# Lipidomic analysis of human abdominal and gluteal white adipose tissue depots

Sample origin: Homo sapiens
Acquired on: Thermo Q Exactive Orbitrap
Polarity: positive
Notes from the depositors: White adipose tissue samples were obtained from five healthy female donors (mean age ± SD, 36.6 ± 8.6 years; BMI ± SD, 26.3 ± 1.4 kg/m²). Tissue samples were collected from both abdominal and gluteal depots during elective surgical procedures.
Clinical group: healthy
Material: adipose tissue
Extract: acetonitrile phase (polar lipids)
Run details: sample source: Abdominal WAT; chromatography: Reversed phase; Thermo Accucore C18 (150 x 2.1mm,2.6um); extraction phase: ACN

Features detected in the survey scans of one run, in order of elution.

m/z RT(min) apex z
773.5484 15.99 6.4e4 -
390.3225 15.99 5.3e4 -
317.8862 15.99 4.8e4 -
453.1669 16.03 5.7e4 -
848.7720 16.03 5.2e4 -
267.1583 16.03 4.9e4 -
343.1321 16.08 1.6e5 -
782.5712 16.08 6.5e4 -
269.1753 16.08 5.4e4 -
298.2463 16.08 4.7e4 -
601.5240 16.08 4.7e4 -
829.7180 16.12 4.4e5 1
714.4707 16.12 6.7e4 -
893.8027 16.12 4.8e4 -
481.2851 16.12 4.6e4 -
880.7606 16.16 6.3e4 -
470.3336 16.16 5.6e4 -
432.3330 16.16 5.4e4 -
980.2806 16.21 5.6e5 1
721.6127 16.21 2.7e5 -
743.5948 16.21 1.8e5 -
856.7164 16.21 1.4e5 1
578.3750 16.21 5.2e4 -
287.2224 16.25 4.9e4 -
688.5228 16.25 4.2e4 -
855.8300 16.30 5.0e4 -
307.1907 16.30 4.5e4 -
684.6151 16.34 1.8e5 -
689.5708 16.34 1.3e5 1
862.7511 16.34 4.6e4 -
742.6063 16.39 9.7e4 -
658.6128 16.43 7.8e4 -
567.8935 16.43 5.4e4 -
685.6185 16.48 8.4e4 -
698.5948 16.52 4.5e4 -
736.6467 16.57 2.0e5 1
741.6024 16.57 1.9e5 -
314.2778 16.57 5.0e4 -
710.6309 16.61 2.2e5 1
715.5866 16.61 1.9e5 1
647.5600 16.61 1.6e5 -
561.1108 16.70 7.3e4 -
385.8737 16.70 5.1e4 -
267.2325 16.70 4.4e4 -
640.8356 16.70 4.0e4 -
762.6621 16.75 1.3e5 1
767.6177 16.75 1.1e5 -
895.7393 16.75 5.4e4 -
593.9455 16.75 4.9e4 -
255.1961 16.75 4.7e4 -
584.5260 16.75 4.6e4 -
659.9853 16.80 5.5e4 -
575.8484 16.80 5.1e4 -
270.3161 16.80 4.7e4 -
282.2798 16.80 4.2e4 -
483.3429 16.84 5.7e4 -
891.7858 16.84 5.6e4 -
575.1265 16.84 5.1e4 -
516.3913 16.84 5.0e4 -
565.6040 16.93 1.9e5 1
317.8862 16.93 5.7e4 -
375.3228 16.93 5.0e4 -
746.5659 16.93 4.5e4 -
357.1477 16.97 3.2e5 -
637.9715 16.97 5.6e4 -
672.6280 17.02 1.6e5 -
724.6461 17.02 6.2e4 -
729.6019 17.02 5.9e4 -
409.2727 17.02 4.8e4 -
1054.2995 17.07 5.3e5 1
737.5755 17.07 2.2e5 1
650.6461 17.07 1.7e5 -
732.6186 17.07 1.7e5 -
698.6308 17.07 6.4e4 -
843.7353 17.15 2.1e5 1
755.6195 17.15 5.5e4 -
283.2268 17.15 5.5e4 -
335.2213 17.15 4.2e4 -
744.6542 17.20 8.2e4 -
750.6621 17.20 5.6e4 -
460.2937 17.20 4.5e4 -
578.3751 17.24 6.6e4 -
445.9720 17.24 6.3e4 -
363.2941 17.24 5.0e4 -
855.8310 17.24 4.4e4 -
371.8854 17.29 4.8e4 -
476.9070 17.29 4.2e4 -
454.8668 17.33 4.7e4 -
672.5266 17.33 4.6e4 -
284.9940 17.33 4.1e4 -
470.3336 17.38 5.4e4 -
578.0411 17.42 5.4e4 -
341.2689 17.42 5.2e4 -
688.5228 17.42 5.1e4 -
479.1076 17.42 5.1e4 -
743.6177 17.46 3.6e5 1
895.7398 17.46 6.3e4 -
834.2414 17.46 4.7e4 -
400.8284 17.46 4.2e4 -
738.6623 17.51 4.0e5 1
